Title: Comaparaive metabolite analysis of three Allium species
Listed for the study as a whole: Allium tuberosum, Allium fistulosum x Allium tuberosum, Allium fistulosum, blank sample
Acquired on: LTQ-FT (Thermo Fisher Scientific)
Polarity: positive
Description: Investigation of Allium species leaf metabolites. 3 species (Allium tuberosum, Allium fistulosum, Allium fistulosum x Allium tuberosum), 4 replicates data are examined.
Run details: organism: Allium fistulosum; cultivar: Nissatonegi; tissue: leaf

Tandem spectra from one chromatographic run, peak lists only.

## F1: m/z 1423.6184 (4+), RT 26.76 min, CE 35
| m/z | rel. int. |
|---|---|
| 1695.088 | 100 |
| 1179.801 | 67 |
| 1290.679 | 43 |
| 980.104 | 40 |
| 1114.719 | 34 |
| 1187.464 | 19 |
| 1733.082 | 17 |
| 786.576 | 13 |
| 1190.838 | 10 |

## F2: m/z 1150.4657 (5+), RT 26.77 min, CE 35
| m/z | rel. int. |
|---|---|
| 1285.281 | 100 |
| 1127.098 | 84 |
| 1327.705 | 57 |
| 1084.764 | 36 |
| 1333.998 | 25 |
| 1327.077 | 21 |
| 1236.007 | 16 |
| 1467.999 | 15 |
| 1284.677 | 15 |
| 1061.722 | 15 |
| 1516.155 | 14 |
| 1517.448 | 14 |
| 1236.782 | 14 |
| 1516.813 | 14 |
| 1279.932 | 13 |
| 1256.577 | 12 |
| 1489.626 | 12 |
| 609.266 | 12 |
| 1385.253 | 12 |
| 1360.799 | 11 |
| 1664.728 | 11 |
| 1128.480 | 11 |
| 960.167 | 11 |
| 1021.547 | 11 |
| 1123.446 | 10 |
| 1110.324 | 10 |
| 1279.208 | 9 |
| 1665.772 | 9 |
| 1473.196 | 9 |
| 1176.047 | 8 |
| 917.954 | 8 |
| 1334.760 | 8 |
| 1384.257 | 8 |
| 1764.120 | 8 |
| 1313.411 | 7 |
| 1544.369 | 7 |

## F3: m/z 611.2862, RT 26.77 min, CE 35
| m/z | rel. int. |
|---|---|
| 449.203 | 100 |
| 398.239 | 95 |
| 397.226 | 46 |
| 448.190 | 44 |
| 578.206 | 36 |
| 450.213 | 19 |
| 399.213 | 17 |
| 195.073 | 15 |
| 437.165 | 14 |
| 369.235 | 10 |
| 366.183 | 9 |
| 579.333 | 7 |
| 436.220 | 7 |
| 593.290 | 6 |
| 236.081 | 6 |
| 196.042 | 6 |
| 365.161 | 6 |
| 592.392 | 5 |
| 368.157 | 5 |
| 367.249 | 3 |
| 237.175 | 3 |
| 435.336 | 3 |
| 349.240 | 3 |
| 224.082 | 3 |
| 438.177 | 3 |
| 174.057 | 2 |
| 561.234 | 2 |
| 414.297 | 2 |
| 381.171 | 2 |
| 337.290 | 2 |
| 594.258 | 2 |
| 434.327 | 1 |
| 355.083 | 1 |
| 336.403 | 1 |
| 192.183 | 1 |
| 413.317 | 1 |

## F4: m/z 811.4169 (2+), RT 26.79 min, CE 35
| m/z | rel. int. |
|---|---|
| 737.116 | 100 |
| 736.326 | 89 |
| 679.797 | 41 |
| 680.422 | 39 |
| 1164.549 | 26 |
| 788.584 | 24 |
| 666.068 | 23 |
| 722.684 | 20 |
| 787.843 | 18 |
| 1165.617 | 16 |
| 801.740 | 13 |
| 793.249 | 12 |
| 681.058 | 12 |
| 1221.516 | 11 |
| 1065.469 | 10 |
| 1066.533 | 8 |
| 994.543 | 7 |
| 794.030 | 7 |
| 1222.648 | 6 |
| 738.071 | 6 |
| 727.870 | 6 |
| 723.566 | 5 |
| 1166.570 | 4 |
| 666.897 | 4 |
| 308.140 | 4 |
| 538.267 | 3 |
| 995.489 | 3 |
| 456.220 | 3 |
| 609.381 | 3 |
| 1223.738 | 2 |
| 780.429 | 2 |
| 555.214 | 2 |
| 1358.663 | 2 |
| 1067.582 | 2 |
| 789.606 | 2 |
| 1359.698 | 2 |

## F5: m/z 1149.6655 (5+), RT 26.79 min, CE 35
| m/z | rel. int. |
|---|---|
| 1126.715 | 100 |
| 1284.693 | 97 |
| 1084.334 | 52 |
| 1327.181 | 38 |
| 1333.257 | 30 |
| 1115.064 | 23 |
| 1235.561 | 18 |
| 1101.211 | 18 |
| 1515.847 | 16 |
| 1359.530 | 16 |
| 609.385 | 15 |
| 1106.715 | 14 |
| 1665.471 | 14 |
| 1516.738 | 14 |
| 1127.951 | 13 |
| 1384.840 | 13 |
| 1334.059 | 13 |
| 1236.279 | 13 |
| 982.098 | 12 |
| 1057.883 | 11 |
| 1638.614 | 11 |
| 736.323 | 11 |
| 1110.505 | 11 |
| 1175.998 | 11 |
| 1472.803 | 10 |
| 1664.393 | 10 |
| 1185.867 | 10 |
| 1195.030 | 10 |
| 1656.154 | 10 |
| 955.442 | 10 |
| 805.361 | 9 |
| 917.908 | 9 |
| 1279.423 | 9 |
| 1355.337 | 9 |
| 1763.642 | 9 |
| 1330.572 | 8 |

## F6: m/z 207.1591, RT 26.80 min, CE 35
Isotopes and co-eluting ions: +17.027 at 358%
| m/z | rel. int. |
|---|---|
| 151.059 | 100 |
| 133.069 | 51 |
| 190.998 | 30 |
| 145.097 | 30 |
| 193.018 | 5 |
| 192.004 | 3 |
| 101.112 | 2 |
| 189.229 | 1 |
| 163.174 | 1 |
| 107.036 | 1 |

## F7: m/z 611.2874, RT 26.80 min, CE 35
| m/z | rel. int. |
|---|---|
| 398.302 | 100 |
| 449.244 | 95 |
| 397.342 | 44 |
| 448.234 | 40 |
| 578.232 | 35 |
| 450.235 | 20 |
| 399.274 | 16 |
| 195.042 | 15 |
| 437.215 | 12 |
| 366.257 | 12 |
| 369.293 | 11 |
| 436.294 | 8 |
| 196.108 | 7 |
| 579.221 | 7 |
| 236.146 | 6 |
| 365.252 | 6 |
| 368.219 | 5 |
| 237.245 | 4 |
| 593.306 | 4 |
| 367.231 | 3 |
| 592.193 | 3 |
| 435.294 | 3 |
| 224.170 | 2 |
| 192.074 | 2 |
| 175.217 | 2 |
| 370.352 | 2 |
| 414.286 | 2 |
| 225.272 | 2 |
| 405.233 | 2 |
| 174.117 | 2 |
| 381.209 | 2 |
| 337.163 | 2 |
| 354.186 | 1 |
| 438.215 | 1 |
| 348.369 | 1 |
| 349.338 | 1 |

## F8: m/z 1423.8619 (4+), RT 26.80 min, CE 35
| m/z | rel. int. |
|---|---|
| 1292.005 | 100 |
| 978.949 | 79 |
| 1090.191 | 65 |
| 1291.191 | 44 |
| 832.394 | 40 |
| 1192.326 | 37 |
| 1395.758 | 18 |

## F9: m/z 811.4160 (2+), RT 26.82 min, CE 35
| m/z | rel. int. |
|---|---|
| 737.028 | 100 |
| 736.315 | 94 |
| 680.092 | 83 |
| 1164.514 | 27 |
| 788.125 | 27 |
| 666.071 | 19 |
| 722.595 | 18 |
| 1165.562 | 17 |
| 801.682 | 15 |
| 680.914 | 15 |
| 1221.569 | 14 |
| 793.288 | 12 |
| 1065.480 | 12 |
| 728.131 | 9 |
| 788.882 | 8 |
| 1066.515 | 8 |
| 1222.607 | 8 |
| 994.416 | 7 |
| 794.101 | 6 |
| 723.483 | 6 |
| 737.938 | 5 |
| 666.960 | 5 |
| 1166.620 | 5 |
| 456.316 | 4 |
| 727.325 | 4 |
| 308.198 | 3 |
| 439.218 | 3 |
| 671.078 | 3 |
| 780.405 | 3 |
| 1358.638 | 3 |
| 995.417 | 3 |
| 681.601 | 2 |
| 538.327 | 2 |
| 671.813 | 2 |
| 802.524 | 2 |
| 1223.560 | 2 |

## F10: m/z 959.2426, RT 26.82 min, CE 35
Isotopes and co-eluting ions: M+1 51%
| m/z | rel. int. |
|---|---|
| 463.071 | 100 |
| 796.725 | 56 |
| 939.248 | 47 |
| 837.993 | 41 |
| 908.067 | 36 |
| 937.551 | 18 |
| 900.061 | 18 |
| 797.817 | 17 |
| 828.050 | 17 |
| 641.156 | 16 |
| 751.135 | 15 |
| 287.169 | 15 |
| 833.974 | 12 |
| 674.816 | 11 |
| 939.996 | 11 |
| 853.957 | 11 |
| 672.685 | 11 |
| 609.228 | 10 |
| 838.604 | 10 |
| 837.257 | 10 |
| 510.404 | 9 |
| 792.704 | 8 |
| 900.679 | 7 |
| 882.395 | 6 |
| 915.883 | 6 |
| 909.302 | 6 |
| 806.440 | 6 |
| 792.041 | 6 |
| 833.014 | 6 |
| 718.402 | 6 |
| 280.055 | 6 |
| 912.716 | 6 |
| 890.628 | 5 |
| 610.433 | 5 |
| 793.482 | 5 |
| 335.029 | 5 |

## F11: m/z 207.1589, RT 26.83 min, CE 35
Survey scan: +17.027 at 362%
| m/z | rel. int. |
|---|---|
| 151.102 | 100 |
| 133.093 | 44 |
| 191.038 | 38 |
| 145.138 | 34 |
| 89.086 | 21 |
| 192.973 | 8 |
| 192.027 | 4 |
| 118.980 | 2 |
| 100.942 | 1 |
| 198.155 | 1 |

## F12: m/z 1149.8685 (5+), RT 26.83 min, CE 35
| m/z | rel. int. |
|---|---|
| 1126.949 | 100 |
| 1126.037 | 80 |
| 1284.520 | 74 |
| 1762.702 | 59 |
| 1327.480 | 51 |
| 1060.878 | 47 |
| 1333.068 | 40 |
| 1223.387 | 38 |
| 1084.238 | 31 |
| 977.494 | 31 |
| 1663.543 | 30 |
| 1798.668 | 30 |
| 1326.743 | 29 |
| 1021.495 | 28 |
| 1761.880 | 28 |
| 1279.486 | 27 |
| 1285.169 | 26 |
| 1257.324 | 26 |
| 1383.331 | 26 |
| 1593.950 | 26 |
| 1320.484 | 25 |
| 981.644 | 24 |
| 1763.717 | 23 |
| 1269.301 | 22 |
| 1227.591 | 21 |
| 1213.333 | 21 |
| 1516.710 | 20 |
| 1434.780 | 20 |
| 609.324 | 20 |
| 1099.969 | 19 |
| 1371.619 | 18 |
| 1431.592 | 18 |
| 1262.751 | 18 |
| 736.189 | 16 |
| 1334.525 | 16 |
| 832.823 | 16 |

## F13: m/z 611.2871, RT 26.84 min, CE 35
| m/z | rel. int. |
|---|---|
| 398.245 | 100 |
| 449.232 | 100 |
| 448.244 | 45 |
| 397.233 | 42 |
| 578.261 | 35 |
| 399.247 | 18 |
| 450.322 | 18 |
| 195.056 | 13 |
| 437.169 | 13 |
| 366.194 | 12 |
| 369.268 | 11 |
| 579.289 | 7 |
| 196.081 | 6 |
| 368.339 | 6 |
| 236.132 | 6 |
| 365.242 | 5 |
| 436.304 | 5 |
| 237.273 | 5 |
| 593.253 | 4 |
| 367.214 | 3 |
| 435.263 | 3 |
| 592.256 | 2 |
| 438.318 | 2 |
| 174.100 | 2 |
| 414.372 | 2 |
| 381.321 | 2 |
| 337.216 | 2 |
| 561.309 | 2 |
| 224.200 | 1 |
| 192.132 | 1 |
| 370.344 | 1 |
| 175.187 | 1 |
| 355.278 | 1 |
| 335.231 | 1 |
| 434.248 | 1 |
| 354.170 | 1 |

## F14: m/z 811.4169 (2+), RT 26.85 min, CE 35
| m/z | rel. int. |
|---|---|
| 736.600 | 100 |
| 680.114 | 46 |
| 788.109 | 19 |
| 1164.504 | 16 |
| 737.529 | 14 |
| 722.615 | 13 |
| 1165.477 | 10 |
| 680.942 | 8 |
| 793.145 | 8 |
| 801.723 | 7 |
| 1221.541 | 6 |
| 665.802 | 6 |
| 1065.472 | 6 |
| 666.571 | 6 |
| 728.050 | 5 |
| 1222.534 | 4 |
| 794.111 | 4 |
| 1066.510 | 4 |
| 994.467 | 4 |
| 789.000 | 4 |
| 723.439 | 3 |
| 308.307 | 3 |
| 1166.539 | 2 |
| 439.266 | 2 |
| 727.128 | 2 |
| 995.525 | 2 |
| 456.257 | 2 |
| 681.736 | 2 |
| 780.492 | 1 |
| 421.328 | 1 |
| 781.538 | 1 |
| 1136.422 | 1 |
| 724.091 | 1 |
| 1359.624 | 1 |
| 407.317 | 1 |
| 555.250 | 1 |

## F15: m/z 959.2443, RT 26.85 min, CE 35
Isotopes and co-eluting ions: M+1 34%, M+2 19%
| m/z | rel. int. |
|---|---|
| 463.088 | 100 |
| 796.899 | 53 |
| 939.181 | 48 |
| 287.081 | 45 |
| 838.133 | 45 |
| 796.281 | 33 |
| 928.359 | 14 |
| 541.315 | 11 |
| 829.321 | 10 |
| 833.173 | 10 |
| 888.105 | 8 |
| 762.721 | 8 |
| 693.768 | 8 |
| 914.408 | 7 |
| 559.067 | 7 |
| 587.339 | 6 |
| 798.282 | 5 |
| 691.737 | 5 |
| 944.155 | 5 |
| 935.070 | 5 |
| 836.572 | 5 |
| 673.509 | 5 |
| 552.007 | 5 |
| 739.383 | 5 |
| 921.224 | 5 |
| 824.617 | 4 |
| 436.408 | 4 |
| 806.335 | 4 |
| 908.883 | 4 |
| 589.774 | 4 |
| 494.362 | 4 |
| 583.291 | 4 |
| 518.470 | 3 |
| 335.145 | 3 |
| 445.304 | 3 |
| 922.166 | 3 |

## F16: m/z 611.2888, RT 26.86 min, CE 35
| m/z | rel. int. |
|---|---|
| 398.264 | 100 |
| 449.239 | 96 |
| 397.192 | 43 |
| 448.230 | 41 |
| 578.246 | 35 |
| 450.346 | 17 |
| 195.120 | 15 |
| 399.294 | 15 |
| 366.229 | 12 |
| 437.188 | 11 |
| 369.168 | 10 |
| 579.346 | 10 |
| 436.247 | 8 |
| 196.163 | 7 |
| 236.188 | 7 |
| 368.206 | 6 |
| 365.212 | 6 |
| 593.311 | 5 |
| 237.095 | 5 |
| 367.419 | 4 |
| 435.294 | 3 |
| 592.311 | 3 |
| 438.243 | 2 |
| 337.129 | 2 |
| 224.280 | 2 |
| 174.161 | 2 |
| 405.352 | 2 |
| 414.209 | 2 |
| 338.194 | 1 |
| 348.203 | 1 |
| 334.406 | 1 |
| 451.366 | 1 |
| 242.273 | 1 |
| 370.287 | 1 |
| 434.280 | 1 |
| 381.388 | 1 |

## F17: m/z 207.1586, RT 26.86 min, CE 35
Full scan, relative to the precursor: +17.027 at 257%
| m/z | rel. int. |
|---|---|
| 151.138 | 100 |
| 133.130 | 59 |
| 190.991 | 54 |
| 145.128 | 37 |
| 88.971 | 26 |
| 192.985 | 8 |
| 191.961 | 6 |
| 107.020 | 3 |
| 101.038 | 3 |

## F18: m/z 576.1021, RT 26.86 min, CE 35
| m/z | rel. int. |
|---|---|
| 557.901 | 100 |
| 348.045 | 6 |
| 446.113 | 3 |
| 428.836 | 2 |
| 487.051 | 1 |
| 219.154 | 1 |
| 317.130 | 1 |

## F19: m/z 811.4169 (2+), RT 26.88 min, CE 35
| m/z | rel. int. |
|---|---|
| 736.583 | 100 |
| 680.488 | 28 |
| 679.806 | 27 |
| 737.631 | 22 |
| 1164.594 | 16 |
| 788.136 | 15 |
| 666.047 | 15 |
| 722.648 | 14 |
| 1165.539 | 10 |
| 1221.650 | 7 |
| 1065.520 | 7 |
| 788.971 | 6 |
| 801.660 | 6 |
| 794.086 | 6 |
| 793.159 | 5 |
| 1066.489 | 4 |
| 727.568 | 4 |
| 1222.625 | 4 |
| 1166.544 | 4 |
| 994.525 | 3 |
| 456.241 | 3 |
| 681.386 | 3 |
| 666.797 | 3 |
| 671.323 | 3 |
| 308.241 | 2 |
| 995.501 | 2 |
| 439.322 | 2 |
| 538.379 | 2 |
| 723.479 | 2 |
| 421.225 | 1 |
| 728.510 | 1 |
| 626.291 | 1 |
| 539.407 | 1 |
| 422.236 | 1 |
| 765.300 | 1 |
| 1358.613 | 1 |

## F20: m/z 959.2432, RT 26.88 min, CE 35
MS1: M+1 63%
| m/z | rel. int. |
|---|---|
| 939.371 | 100 |
| 463.143 | 98 |
| 838.214 | 60 |
| 796.679 | 37 |
| 287.171 | 32 |
| 797.284 | 29 |
| 881.481 | 27 |
| 837.257 | 26 |
| 923.405 | 19 |
| 542.781 | 17 |
| 829.786 | 10 |
| 838.973 | 10 |
| 751.282 | 10 |
| 719.073 | 10 |
| 921.190 | 9 |
| 846.606 | 8 |
| 827.273 | 8 |
| 609.356 | 8 |
| 833.385 | 8 |
| 589.988 | 8 |
| 785.916 | 7 |
| 905.810 | 7 |
| 633.202 | 7 |
| 788.277 | 7 |
| 335.176 | 7 |
| 865.711 | 6 |
| 915.655 | 6 |
| 791.257 | 6 |
| 910.586 | 6 |
| 806.364 | 6 |
| 814.877 | 5 |
| 940.349 | 5 |
| 518.409 | 5 |
| 639.760 | 5 |
| 925.527 | 5 |
| 913.080 | 4 |

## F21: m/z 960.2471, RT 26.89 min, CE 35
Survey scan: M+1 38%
| m/z | rel. int. |
|---|---|
| 798.329 | 100 |
| 463.139 | 66 |
| 941.655 | 62 |
| 881.423 | 53 |
| 891.811 | 49 |
| 796.959 | 45 |
| 464.361 | 39 |
| 906.648 | 38 |
| 287.061 | 36 |
| 916.485 | 35 |
| 861.568 | 31 |
| 596.798 | 30 |
| 761.709 | 28 |
| 925.129 | 25 |
| 692.289 | 20 |
| 688.051 | 18 |
| 605.205 | 15 |
| 624.963 | 12 |
| 771.422 | 7 |
| 825.825 | 7 |
| 620.112 | 7 |
| 459.051 | 6 |
| 676.835 | 6 |
| 379.773 | 4 |
| 900.671 | 4 |
| 703.731 | 4 |

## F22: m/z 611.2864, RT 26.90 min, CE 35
| m/z | rel. int. |
|---|---|
| 398.260 | 100 |
| 449.231 | 97 |
| 397.271 | 40 |
| 448.197 | 39 |
| 578.305 | 28 |
| 450.222 | 25 |
| 399.256 | 20 |
| 195.079 | 13 |
| 437.166 | 11 |
| 366.260 | 10 |
| 579.302 | 10 |
| 369.210 | 9 |
| 236.135 | 7 |
| 196.131 | 6 |
| 368.320 | 6 |
| 593.155 | 6 |
| 436.224 | 6 |
| 365.266 | 5 |
| 237.166 | 4 |
| 224.251 | 3 |
| 367.448 | 3 |
| 435.229 | 2 |
| 592.245 | 2 |
| 225.212 | 2 |
| 370.189 | 2 |
| 349.275 | 2 |
| 438.142 | 2 |
| 174.157 | 2 |
| 561.278 | 2 |
| 380.372 | 2 |
| 594.082 | 2 |
| 414.278 | 2 |
| 577.376 | 2 |
| 381.280 | 2 |
| 337.186 | 2 |
| 192.111 | 1 |

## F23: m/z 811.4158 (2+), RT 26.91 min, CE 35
| m/z | rel. int. |
|---|---|
| 736.597 | 100 |
| 680.049 | 50 |
| 788.109 | 18 |
| 737.549 | 14 |
| 1164.537 | 14 |
| 722.661 | 12 |
| 1165.599 | 8 |
| 793.233 | 7 |
| 1065.448 | 7 |
| 666.642 | 7 |
| 801.722 | 6 |
| 665.812 | 6 |
| 680.979 | 6 |
| 1221.568 | 6 |
| 728.093 | 5 |
| 1066.540 | 5 |
| 994.461 | 4 |
| 789.180 | 4 |
| 1222.592 | 4 |
| 794.107 | 3 |
| 1166.639 | 3 |
| 538.457 | 2 |
| 995.485 | 2 |
| 723.610 | 2 |
| 456.104 | 2 |
| 308.266 | 2 |
| 780.235 | 2 |
| 1067.463 | 2 |
| 509.349 | 2 |
| 671.233 | 2 |
| 555.317 | 1 |
| 1223.642 | 1 |
| 609.482 | 1 |
| 399.121 | 1 |
| 421.298 | 1 |
| 727.271 | 1 |

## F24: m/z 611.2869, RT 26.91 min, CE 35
| m/z | rel. int. |
|---|---|
| 449.242 | 100 |
| 398.234 | 93 |
| 397.227 | 40 |
| 448.238 | 33 |
| 578.276 | 29 |
| 450.221 | 24 |
| 399.376 | 18 |
| 195.050 | 15 |
| 437.171 | 14 |
| 366.196 | 9 |
| 369.224 | 9 |
| 436.118 | 7 |
| 579.378 | 7 |
| 236.133 | 7 |
| 368.147 | 5 |
| 196.151 | 5 |
| 593.251 | 5 |
| 365.215 | 4 |
| 367.225 | 3 |
| 438.196 | 3 |
| 435.182 | 3 |
| 592.238 | 2 |
| 237.181 | 2 |
| 434.127 | 2 |
| 224.075 | 2 |
| 225.133 | 2 |
| 337.202 | 2 |
| 349.289 | 2 |
| 405.173 | 2 |
| 594.296 | 2 |
| 355.185 | 1 |
| 414.202 | 1 |
| 174.138 | 1 |
| 193.233 | 1 |
| 354.180 | 1 |
| 289.171 | 1 |

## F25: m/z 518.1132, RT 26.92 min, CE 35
| m/z | rel. int. |
|---|---|
| 485.973 | 100 |
| 446.020 | 24 |
| 356.914 | 11 |
| 219.210 | 4 |
| 316.975 | 4 |
| 388.763 | 3 |
| 283.103 | 2 |
| 348.099 | 2 |
| 443.039 | 1 |

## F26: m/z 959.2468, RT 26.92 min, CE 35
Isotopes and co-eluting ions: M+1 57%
| m/z | rel. int. |
|---|---|
| 837.394 | 100 |
| 838.571 | 86 |
| 463.211 | 54 |
| 796.898 | 43 |
| 945.137 | 39 |
| 939.256 | 31 |
| 905.457 | 28 |
| 893.519 | 25 |
| 924.009 | 22 |
| 941.107 | 21 |
| 920.980 | 21 |
| 936.711 | 19 |
| 287.285 | 19 |
| 676.311 | 18 |
| 899.844 | 15 |
| 665.102 | 13 |
| 609.707 | 13 |
| 882.328 | 13 |
| 941.784 | 13 |
| 939.913 | 11 |
| 545.061 | 11 |
| 922.602 | 9 |
| 647.216 | 6 |
| 280.260 | 6 |
| 912.884 | 5 |
| 890.166 | 5 |
| 608.026 | 5 |
| 680.357 | 4 |
| 828.998 | 4 |
| 396.321 | 3 |
| 619.429 | 2 |

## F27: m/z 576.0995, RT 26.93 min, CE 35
| m/z | rel. int. |
|---|---|
| 557.949 | 100 |
| 348.101 | 4 |
| 487.111 | 3 |
| 429.004 | 3 |
| 446.034 | 3 |
| 486.221 | 1 |
| 219.143 | 1 |

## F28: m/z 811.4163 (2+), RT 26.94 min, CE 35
| m/z | rel. int. |
|---|---|
| 736.570 | 100 |
| 680.556 | 29 |
| 679.809 | 23 |
| 788.143 | 19 |
| 1164.554 | 15 |
| 722.608 | 14 |
| 666.123 | 14 |
| 737.528 | 12 |
| 1165.588 | 9 |
| 1065.518 | 7 |
| 793.275 | 6 |
| 1221.626 | 6 |
| 801.784 | 5 |
| 789.133 | 5 |
| 994.411 | 4 |
| 794.090 | 4 |
| 1222.653 | 4 |
| 1066.501 | 3 |
| 727.700 | 3 |
| 723.563 | 3 |
| 1223.580 | 3 |
| 1166.664 | 3 |
| 728.661 | 2 |
| 308.142 | 2 |
| 995.530 | 2 |
| 666.933 | 2 |
| 671.645 | 2 |
| 538.315 | 2 |
| 456.246 | 2 |
| 1067.426 | 1 |
| 555.417 | 1 |
| 439.178 | 1 |
| 1359.769 | 1 |
| 438.333 | 1 |
| 626.371 | 1 |
| 714.187 | 1 |

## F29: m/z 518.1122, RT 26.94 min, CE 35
| m/z | rel. int. |
|---|---|
| 486.004 | 100 |
| 446.030 | 23 |
| 356.954 | 11 |
| 388.808 | 3 |
| 316.930 | 3 |
| 219.154 | 2 |
| 283.094 | 2 |
| 348.176 | 1 |

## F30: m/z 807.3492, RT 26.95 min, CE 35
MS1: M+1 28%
| m/z | rel. int. |
|---|---|
| 645.208 | 100 |
| 775.155 | 90 |
| 613.257 | 57 |
| 789.289 | 24 |
| 492.283 | 19 |
| 684.234 | 15 |
| 757.201 | 10 |
| 770.517 | 9 |
| 736.283 | 6 |
| 771.444 | 6 |
| 609.282 | 6 |
| 714.671 | 6 |
| 460.335 | 6 |
| 723.905 | 4 |
| 721.435 | 4 |
| 652.610 | 4 |
| 428.149 | 4 |
| 573.224 | 4 |
| 661.960 | 4 |
| 762.582 | 4 |
| 738.946 | 4 |
| 630.336 | 4 |
| 585.340 | 3 |
| 490.061 | 3 |
| 792.503 | 3 |
| 676.907 | 3 |
| 753.358 | 3 |
| 343.266 | 3 |
| 521.660 | 2 |
| 768.830 | 2 |
| 774.066 | 2 |
| 513.348 | 2 |
| 670.312 | 2 |
| 594.160 | 2 |
| 532.449 | 2 |
| 462.072 | 2 |

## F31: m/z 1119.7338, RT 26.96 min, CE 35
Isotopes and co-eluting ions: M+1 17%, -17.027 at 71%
| m/z | rel. int. |
|---|---|
| 1058.702 | 100 |
| 647.539 | 98 |
| 861.603 | 82 |
| 1045.939 | 77 |
| 800.592 | 60 |

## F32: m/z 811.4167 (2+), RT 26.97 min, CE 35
| m/z | rel. int. |
|---|---|
| 736.615 | 100 |
| 680.105 | 49 |
| 788.122 | 18 |
| 1164.509 | 17 |
| 737.554 | 13 |
| 1165.546 | 10 |
| 723.009 | 9 |
| 666.553 | 9 |
| 665.791 | 8 |
| 1065.524 | 7 |
| 793.600 | 7 |
| 722.336 | 6 |
| 680.983 | 6 |
| 1221.594 | 6 |
| 801.674 | 6 |
| 1222.585 | 5 |
| 994.497 | 4 |
| 1066.534 | 4 |
| 727.690 | 4 |
| 792.773 | 3 |
| 789.099 | 3 |
| 1166.579 | 3 |
| 308.212 | 3 |
| 1223.545 | 2 |
| 671.356 | 2 |
| 995.510 | 2 |
| 538.371 | 2 |
| 728.494 | 2 |
| 794.479 | 2 |
| 456.232 | 2 |
| 439.240 | 2 |
| 1136.464 | 1 |
| 626.361 | 1 |
| 681.593 | 1 |
| 555.278 | 1 |
| 421.262 | 1 |

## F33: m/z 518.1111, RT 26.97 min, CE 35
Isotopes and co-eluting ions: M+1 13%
| m/z | rel. int. |
|---|---|
| 485.999 | 100 |
| 445.999 | 24 |
| 356.953 | 13 |
| 317.040 | 4 |
| 388.940 | 3 |
| 219.137 | 3 |
| 348.151 | 2 |
| 283.119 | 2 |
| 412.045 | 1 |
| 442.937 | 1 |

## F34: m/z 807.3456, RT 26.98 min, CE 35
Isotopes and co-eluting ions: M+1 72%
| m/z | rel. int. |
|---|---|
| 645.174 | 100 |
| 775.260 | 53 |
| 613.218 | 43 |
| 756.896 | 14 |
| 492.176 | 12 |
| 789.466 | 10 |
| 524.220 | 9 |
| 684.942 | 8 |
| 778.043 | 8 |
| 686.284 | 7 |
| 787.334 | 7 |
| 415.934 | 7 |
| 523.447 | 7 |
| 791.966 | 7 |
| 522.417 | 6 |
| 641.978 | 5 |
| 566.217 | 5 |
| 541.141 | 4 |
| 617.152 | 4 |
| 779.492 | 4 |
| 753.043 | 3 |
| 684.050 | 3 |
| 771.448 | 3 |
| 662.031 | 3 |
| 648.978 | 3 |
| 662.645 | 3 |
| 364.084 | 3 |
| 496.290 | 3 |
| 595.359 | 3 |
| 692.888 | 3 |
| 459.190 | 3 |
| 626.874 | 3 |
| 635.949 | 2 |
| 757.726 | 2 |
| 744.992 | 2 |
| 340.980 | 2 |

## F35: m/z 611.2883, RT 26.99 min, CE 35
| m/z | rel. int. |
|---|---|
| 398.287 | 100 |
| 449.245 | 95 |
| 448.254 | 45 |
| 397.254 | 40 |
| 578.272 | 35 |
| 450.206 | 27 |
| 399.292 | 17 |
| 195.085 | 17 |
| 366.256 | 14 |
| 437.207 | 13 |
| 579.345 | 12 |
| 369.247 | 10 |
| 593.226 | 8 |
| 365.281 | 7 |
| 196.141 | 6 |
| 435.067 | 5 |
| 368.165 | 5 |
| 367.242 | 5 |
| 436.263 | 5 |
| 236.077 | 4 |
| 349.270 | 3 |
| 438.153 | 3 |
| 192.166 | 3 |
| 237.131 | 3 |
| 337.305 | 3 |
| 404.089 | 2 |
| 592.393 | 2 |
| 381.205 | 2 |
| 338.286 | 2 |
| 174.220 | 2 |
| 224.222 | 2 |
| 370.285 | 2 |
| 334.161 | 2 |
| 355.049 | 2 |
| 581.196 | 2 |
| 405.278 | 2 |

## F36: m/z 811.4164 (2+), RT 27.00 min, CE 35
| m/z | rel. int. |
|---|---|
| 736.586 | 100 |
| 680.068 | 49 |
| 737.509 | 28 |
| 1164.528 | 17 |
| 722.608 | 12 |
| 788.544 | 11 |
| 680.999 | 11 |
| 1165.539 | 9 |
| 787.857 | 8 |
| 793.733 | 8 |
| 1065.502 | 8 |
| 666.559 | 7 |
| 1221.549 | 7 |
| 665.842 | 7 |
| 727.656 | 5 |
| 994.515 | 5 |
| 802.029 | 5 |
| 723.447 | 4 |
| 1222.615 | 4 |
| 1066.540 | 4 |
| 1166.620 | 4 |
| 793.108 | 3 |
| 456.201 | 3 |
| 308.341 | 2 |
| 439.341 | 2 |
| 555.288 | 2 |
| 801.381 | 2 |
| 1223.612 | 2 |
| 626.404 | 2 |
| 995.500 | 2 |
| 780.237 | 2 |
| 671.179 | 1 |
| 728.528 | 1 |
| 789.368 | 1 |
| 1358.881 | 1 |
| 794.542 | 1 |

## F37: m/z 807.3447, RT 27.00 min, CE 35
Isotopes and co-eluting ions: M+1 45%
| m/z | rel. int. |
|---|---|
| 645.152 | 100 |
| 775.243 | 36 |
| 613.281 | 28 |
| 492.190 | 19 |
| 523.296 | 14 |
| 524.119 | 13 |
| 789.369 | 11 |
| 612.660 | 9 |
| 479.921 | 9 |
| 791.479 | 8 |
| 680.373 | 6 |
| 661.943 | 6 |
| 777.275 | 5 |
| 627.322 | 5 |
| 685.781 | 5 |
| 760.956 | 4 |
| 788.241 | 4 |
| 653.949 | 3 |
| 779.163 | 3 |
| 460.201 | 3 |
| 653.267 | 3 |
| 793.000 | 3 |
| 634.451 | 2 |
| 686.415 | 2 |
| 601.138 | 2 |
| 717.141 | 2 |
| 752.459 | 2 |
| 684.993 | 2 |
| 531.144 | 2 |
| 678.076 | 2 |
| 576.773 | 2 |
| 771.017 | 2 |
| 586.983 | 1 |
| 569.082 | 1 |
| 591.996 | 1 |
| 756.577 | 1 |

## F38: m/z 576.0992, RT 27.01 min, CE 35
| m/z | rel. int. |
|---|---|
| 557.956 | 100 |
| 348.151 | 3 |
| 446.035 | 2 |
| 486.037 | 2 |
| 428.962 | 2 |
| 487.105 | 2 |

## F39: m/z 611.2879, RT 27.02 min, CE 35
| m/z | rel. int. |
|---|---|
| 398.234 | 100 |
| 449.193 | 94 |
| 397.237 | 42 |
| 448.198 | 40 |
| 578.259 | 28 |
| 450.289 | 19 |
| 399.231 | 14 |
| 437.174 | 13 |
| 195.133 | 12 |
| 366.224 | 11 |
| 579.215 | 9 |
| 369.191 | 9 |
| 436.222 | 8 |
| 368.266 | 7 |
| 236.175 | 6 |
| 365.253 | 6 |
| 196.077 | 5 |
| 593.345 | 5 |
| 237.189 | 4 |
| 367.206 | 4 |
| 438.250 | 3 |
| 435.333 | 3 |
| 577.536 | 3 |
| 592.399 | 3 |
| 337.179 | 2 |
| 225.254 | 2 |
| 174.136 | 2 |
| 381.229 | 2 |
| 349.326 | 2 |
| 175.138 | 2 |
| 336.216 | 2 |
| 224.282 | 2 |
| 370.164 | 1 |
| 581.190 | 1 |
| 405.255 | 1 |
| 380.249 | 1 |

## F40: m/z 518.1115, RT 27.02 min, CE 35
| m/z | rel. int. |
|---|---|
| 486.000 | 100 |
| 446.103 | 22 |
| 356.948 | 13 |
| 316.945 | 3 |
| 388.868 | 3 |
| 219.172 | 2 |
| 283.143 | 2 |
| 348.146 | 2 |
